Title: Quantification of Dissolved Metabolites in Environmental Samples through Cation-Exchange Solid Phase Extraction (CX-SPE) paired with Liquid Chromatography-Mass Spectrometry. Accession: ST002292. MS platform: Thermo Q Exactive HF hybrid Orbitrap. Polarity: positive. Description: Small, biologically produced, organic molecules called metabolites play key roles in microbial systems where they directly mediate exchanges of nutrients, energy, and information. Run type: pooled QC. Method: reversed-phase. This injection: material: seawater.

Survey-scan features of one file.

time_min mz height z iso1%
0.66 370.837 2.8e5 - -
0.66 312.879 2.6e5 - -
0.66 199.997 2.4e5 - -
0.66 390.709 2.4e5 - -
0.66 242.858 2.2e5 - -
0.66 286.879 2.0e5 - -
0.66 300.817 1.9e5 - -
0.66 426.677 1.8e5 - -
0.66 360.773 1.8e5 - -
0.66 274.792 1.8e5 - -
0.66 328.756 1.8e5 - -
0.66 368.718 1.7e5 - -
0.66 290.928 1.6e5 - -
0.66 362.770 1.6e5 - -
0.66 214.836 1.6e5 - -
0.66 200.877 1.6e5 - -
0.66 194.928 1.4e5 - -
0.66 222.879 1.3e5 - -
0.67 326.805 3.8e5 - -
0.67 246.944 3.7e5 - -
0.67 248.939 3.4e5 - -
0.67 252.887 3.0e5 - -
0.67 98.919 3.0e5 - -
0.67 222.868 2.7e5 - -
0.67 210.888 2.3e5 - -
0.67 312.843 2.1e5 - -
0.67 193.974 2.1e5 - -
0.67 268.865 1.9e5 - -
0.67 334.893 1.6e5 - -
0.67 328.820 1.4e5 - -
0.67 212.839 1.4e5 - -
0.67 294.939 4.5e5 - -
0.67 220.935 4.3e5 - -
0.67 148.935 3.6e5 - -
0.67 204.957 3.5e5 - -
0.67 272.944 3.5e5 - -
0.67 124.898 3.4e5 - -
0.67 288.922 3.4e5 - -
0.67 185.115 3.4e5 - -
0.67 276.934 2.5e5 - -
0.67 194.946 1.8e5 - -
0.67 152.947 1.4e5 - -
0.67 304.059 1.1e5 - -
0.68 129.052 3.4e5 - -
0.68 126.895 3.3e5 - -
0.68 174.011 2.8e5 - -
0.68 252.046 2.7e5 - -
0.68 280.092 1.9e5 - -
0.68 222.941 1.7e5 - -
0.68 171.099 1.4e5 - -
0.68 302.934 1.1e5 - -
0.68 133.983 1.9e5 - -
0.68 361.912 1.6e5 - -
0.68 162.020 1.1e5 - -
0.68 209.875 1.1e5 - -
0.69 353.852 4.2e5 - -
0.69 414.841 2.7e5 - -
0.69 359.916 2.6e5 - -
0.69 379.830 2.5e5 - -
0.69 296.850 2.4e5 - -
0.69 294.852 2.3e5 - -
0.69 499.819 2.3e5 - -
0.69 283.935 2.3e5 - -
0.69 584.796 2.2e5 - -
0.69 368.912 2.0e5 - -
0.69 551.784 1.9e5 - -
0.69 340.917 1.7e5 - -
0.69 568.819 1.6e5 - -
0.69 186.036 1.6e5 - -
0.69 529.872 1.6e5 - -
0.69 144.063 1.4e5 - -
0.69 191.040 1.4e5 - -
0.69 169.986 1.3e5 - -
0.69 501.877 1.2e5 - -
0.69 586.854 1.2e5 - -
0.69 634.763 1.2e5 - -
0.69 509.850 1.1e5 - -
0.69 449.881 4.4e5 - -
0.69 564.803 4.4e5 - -
0.69 340.905 4.4e5 - -
0.69 162.076 4.4e5 - -
0.69 394.848 4.3e5 - -
0.69 140.143 4.3e5 - -
0.69 632.079 4.3e5 - -
0.69 233.971 4.2e5 - -
0.69 202.069 4.2e5 - -
0.69 376.142 4.0e5 - -
0.69 93.074 3.8e5 - -
0.69 380.872 3.7e5 - -
0.69 363.897 3.7e5 - -
0.69 111.069 3.6e5 - -
0.69 536.872 3.6e5 - -
0.69 295.894 3.6e5 - -
0.69 281.939 3.4e5 - -
0.69 534.859 3.4e5 - -
0.69 334.876 3.4e5 - -
0.69 309.934 3.3e5 - -
0.69 309.870 3.2e5 - -
0.69 510.861 3.2e5 - -
0.69 419.853 3.1e5 - -
0.69 423.899 3.0e5 - -
0.69 696.792 3.0e5 - -
0.69 180.087 3.0e5 - -
0.69 338.922 2.9e5 - -
0.69 717.056 2.8e5 - -
0.69 394.912 2.8e5 - -
0.69 416.899 2.7e5 - -
0.69 139.915 2.7e5 - -
0.69 278.919 2.7e5 - -
0.69 381.828 2.6e5 - -
0.69 374.893 2.6e5 - -
0.69 109.971 2.6e5 - -
0.69 140.034 2.6e5 - -
0.69 448.874 2.6e5 - -
0.69 125.939 2.3e5 - -
0.69 781.770 2.2e5 - -
0.69 621.850 2.2e5 - -
0.69 464.808 2.2e5 - -
0.69 203.053 2.2e5 - -
0.69 164.092 2.1e5 - -
0.69 346.926 2.1e5 - -
0.69 542.812 2.1e5 - -
0.69 168.066 2.0e5 - -
0.69 802.034 2.0e5 - -
0.69 504.831 2.0e5 - -
0.69 466.806 2.0e5 - -
0.69 444.894 1.9e5 - -
0.69 103.051 1.8e5 - -
0.69 564.867 1.7e5 - -
0.69 140.038 1.7e5 - -
0.69 194.949 1.7e5 - -
0.69 408.892 1.6e5 - -
0.69 188.035 1.5e5 - -
0.69 479.889 1.5e5 - -
0.69 343.966 1.4e5 - -
0.69 461.120 1.3e5 - -
0.69 549.786 1.2e5 - -
0.69 210.017 1.2e5 - -
0.69 706.827 1.2e5 - -
0.69 538.867 1.1e5 - -
0.69 152.029 1.1e5 - -
0.69 250.051 1.1e5 - -
0.69 424.870 1.1e5 - -
0.69 387.911 1.1e5 - -
0.69 450.083 1.1e5 - -
0.69 134.045 1.0e5 - -
0.69 169.058 9.9e4 - -
0.70 611.815 4.4e5 - -
0.70 146.081 4.0e5 - -
0.70 198.124 3.0e5 - -
0.70 171.186 2.9e5 - -
0.70 141.066 2.3e5 - -
0.70 457.834 2.2e5 - -
0.70 136.062 2.2e5 - -
0.70 133.061 2.0e5 - -
0.70 119.045 2.0e5 - -
0.70 372.856 1.9e5 - -
0.70 142.939 1.9e5 - -
0.70 198.085 1.7e5 - -
0.70 149.027 1.7e5 - -
0.70 224.113 1.4e5 - -
0.70 210.917 1.4e5 - -
0.70 101.071 1.3e5 - -
0.70 144.066 1.1e5 - -
0.70 217.082 1.1e5 - -
0.70 91.051 1.0e5 - -
0.70 191.054 1.0e5 - -
0.70 126.022 1.0e5 - -
0.70 298.984 9.2e4 - -
0.70 129.066 4.0e5 - -
0.70 252.144 3.9e5 - -
0.70 249.898 3.2e5 - -
0.70 204.087 2.7e5 - -
0.70 149.023 2.5e5 - -
0.70 266.124 2.3e5 - -
0.70 161.092 2.3e5 - -
0.70 206.102 1.8e5 - -
0.70 360.150 1.8e5 - -
0.70 208.118 1.5e5 - -
0.70 113.035 1.5e5 - -
0.70 151.062 1.5e5 - -
0.70 90.092 1.4e5 - -
0.70 186.076 1.3e5 - -
0.71 178.107 4.0e5 - -
0.71 117.066 3.4e5 - -
0.71 111.056 2.6e5 - -
0.71 244.079 2.5e5 - -
0.71 275.992 1.9e5 - -
0.71 268.981 1.7e5 - -
0.71 190.107 1.1e5 - -
0.71 273.119 1.0e5 - -
0.71 143.107 8.8e4 - -
0.71 123.097 4.4e5 - -
0.71 216.094 3.4e5 1 17
0.71 230.085 3.3e5 - -
0.71 227.954 2.8e5 - -
0.71 371.187 2.1e5 - -
0.71 126.104 8.5e4 - -
0.71 133.074 7.2e4 - -
0.72 91.055 2.8e5 - -
0.72 147.118 2.0e5 - -
0.72 99.056 1.8e5 - -
0.72 164.080 1.7e5 - -
0.72 136.047 1.7e5 - -
0.72 339.038 1.6e5 - -
0.72 291.130 1.4e5 - -
0.72 270.922 1.3e5 - -
0.72 105.104 8.9e4 - -
0.72 215.087 3.2e5 - -
0.72 447.347 1.5e5 - -
0.72 142.098 1.4e5 - -
0.72 355.900 1.0e5 - -
0.72 119.083 9.7e4 - -
0.72 228.232 9.2e4 - -
0.72 456.106 8.1e4 - -
0.72 274.090 7.5e4 - -
0.72 184.043 7.1e4 - -
0.72 149.060 5.4e4 - -
0.73 185.944 3.4e5 - -
0.73 144.079 2.1e5 - -
0.73 345.078 2.1e5 - -
0.73 186.185 1.4e5 - -
0.73 122.071 1.3e5 - -
0.73 291.044 1.1e5 - -
0.73 159.055 1.0e5 - -
0.73 139.112 9.0e4 - -
0.73 133.052 7.5e4 - -
0.73 125.060 7.3e4 - -
0.73 99.092 7.1e4 - -
0.73 235.165 6.5e4 - -
0.73 233.010 6.3e4 - -
0.73 269.125 3.6e5 - -
0.73 193.155 3.2e5 - -
0.73 97.077 2.7e5 - -
0.73 199.169 2.5e5 - -
0.73 166.107 2.4e5 - -
0.73 222.999 1.4e5 - -
0.73 379.122 1.1e5 - -
0.73 163.110 9.6e4 - -
0.73 134.033 9.5e4 - -
0.73 188.025 9.1e4 - -
0.74 269.063 3.4e5 - -
0.74 114.067 2.7e5 - -
0.74 201.976 1.6e5 - -
0.74 98.985 1.4e5 - -
0.74 145.009 1.4e5 - -
0.74 153.055 1.3e5 - -
0.74 155.154 1.2e5 - -
0.74 228.092 1.2e5 - -
0.74 119.086 1.1e5 - -
0.74 223.095 1.0e5 - -
0.74 447.159 9.6e4 - -
0.74 232.027 9.0e4 - -
0.74 129.091 8.6e4 - -
0.74 273.127 8.2e4 - -
0.74 149.035 8.2e4 - -
0.74 109.102 8.1e4 - -
0.74 165.091 7.3e4 - -
0.74 163.020 6.1e4 - -
0.74 176.128 5.9e4 - -
0.74 207.970 5.6e4 - -
0.74 225.196 1.5e5 - -
0.74 115.076 1.3e5 - -
0.74 259.005 1.2e5 - -
0.74 191.983 9.3e4 - -
0.74 95.024 8.3e4 - -
0.74 155.107 8.2e4 - -
0.74 226.033 7.3e4 - -
0.74 139.075 6.7e4 - -
0.74 171.138 6.3e4 - -
0.74 425.127 6.1e4 - -
0.74 218.150 4.6e4 - -
0.75 274.122 3.3e5 - -
0.75 252.971 2.9e5 - -
0.75 425.177 2.5e5 - -
0.75 134.118 1.6e5 - -
0.75 125.130 1.6e5 - -
0.75 103.062 1.5e5 - -
0.75 144.138 1.4e5 - -
0.75 153.091 6.1e4 - -
0.75 193.004 2.9e5 - -
0.75 182.018 2.5e5 - -
0.75 129.102 1.8e5 - -
0.75 200.033 1.4e5 - -
0.75 97.005 1.3e5 - -
0.75 98.061 1.0e5 - -
0.75 163.039 8.5e4 - -
0.75 115.948 6.8e4 - -
0.75 146.998 6.3e4 - -
0.76 142.004 2.1e5 - -
0.76 259.966 1.7e5 - -
0.76 176.959 1.7e5 - -
0.76 170.096 1.4e5 - -
0.76 234.097 1.4e5 - -
0.76 111.081 1.2e5 - -
0.76 187.996 1.0e5 - -
0.76 157.122 9.6e4 - -
0.76 181.646 6.5e4 - -
0.76 180.380 6.0e4 - -
0.76 188.092 2.8e5 - -
0.76 266.124 2.6e5 - -
0.76 131.082 2.0e5 - -
0.76 100.937 1.6e5 - -
0.76 225.996 1.4e5 - -
0.76 204.033 1.1e5 - -
0.76 173.092 1.1e5 - -
0.76 153.949 9.4e4 - -
0.76 165.985 5.5e4 - -
0.77 356.059 2.6e5 - -
0.77 139.143 2.5e5 - -
0.77 113.071 2.4e5 - -
0.77 163.133 2.3e5 - -
0.77 201.009 2.1e5 - -
0.77 308.091 1.9e5 - -
0.77 312.117 1.6e5 - -
0.77 165.988 1.5e5 - -
0.77 261.981 1.4e5 - -
0.77 215.993 1.3e5 - -
0.77 256.941 1.1e5 - -
0.77 321.078 1.1e5 - -
0.77 190.029 1.0e5 - -
0.77 135.066 1.0e5 - -
0.77 149.014 9.6e4 - -
0.77 116.977 8.7e4 - -
0.77 125.082 8.4e4 - -
0.77 147.115 8.2e4 - -
0.77 397.085 7.6e4 - -
0.77 115.087 7.4e4 - -
0.77 163.002 7.1e4 - -
0.77 192.123 6.2e4 - -
0.77 275.938 6.1e4 - -
0.77 98.091 5.6e4 - -
0.77 138.974 3.4e5 - -
0.77 149.038 2.9e5 - -
0.77 144.024 2.9e5 - -
0.77 320.074 2.8e5 - -
0.77 208.955 2.6e5 - -
0.77 249.937 2.0e5 - -
0.77 194.975 2.0e5 - -
0.77 239.951 2.0e5 - -
0.77 110.522 1.9e5 - -
0.77 190.127 1.9e5 - -
0.77 162.045 1.7e5 - -
0.77 185.024 1.6e5 - -
0.77 221.017 1.6e5 - -
0.77 99.014 1.5e5 - -
0.77 144.037 1.4e5 - -
0.77 152.995 1.4e5 - -
0.77 151.950 1.3e5 - -
0.77 330.951 1.2e5 - -
0.77 177.034 1.2e5 - -
0.77 203.976 1.2e5 - -
0.77 174.985 1.2e5 - -
0.77 297.968 1.1e5 - -
0.77 188.050 1.1e5 - -
0.77 169.960 1.0e5 - -
0.77 156.984 9.7e4 - -
0.77 210.019 9.3e4 - -
0.77 343.091 9.1e4 - -
0.77 184.969 8.4e4 - -
0.77 165.009 8.2e4 - -
0.77 203.971 7.7e4 - -
0.77 166.029 7.4e4 - -
0.77 309.948 7.4e4 - -
0.77 290.964 7.3e4 - -
0.77 115.051 6.8e4 - -
0.77 121.021 6.3e4 - -
0.77 124.048 6.1e4 - -
0.78 247.943 3.5e5 - -
0.78 106.992 3.2e5 - -
0.78 200.076 3.1e5 - -
0.78 137.971 2.7e5 - -
0.78 330.059 2.6e5 - -
0.78 192.976 2.3e5 - -
0.78 161.006 2.3e5 - -
0.78 196.048 2.2e5 - -
0.78 149.953 2.1e5 - -
0.78 133.032 2.1e5 - -
0.78 292.079 2.0e5 - -
0.78 279.493 1.8e5 - -
0.78 174.954 1.7e5 - -
0.78 167.963 1.6e5 - -
0.78 147.035 1.6e5 - -
0.78 164.031 1.4e5 - -
0.78 131.930 1.4e5 - -
0.78 138.034 1.3e5 - -
0.78 265.909 1.3e5 - -
0.78 173.014 1.3e5 - -
0.78 199.997 1.2e5 - -
0.78 174.015 1.1e5 - -
0.78 165.034 1.1e5 - -
0.78 163.003 9.9e4 - -
0.78 190.944 9.3e4 - -
0.78 134.003 9.2e4 - -
0.78 147.023 9.2e4 - -
0.78 187.108 8.6e4 - -
0.78 275.978 8.5e4 - -
0.78 205.029 8.2e4 - -
0.78 171.959 7.3e4 - -
0.78 115.958 7.1e4 - -
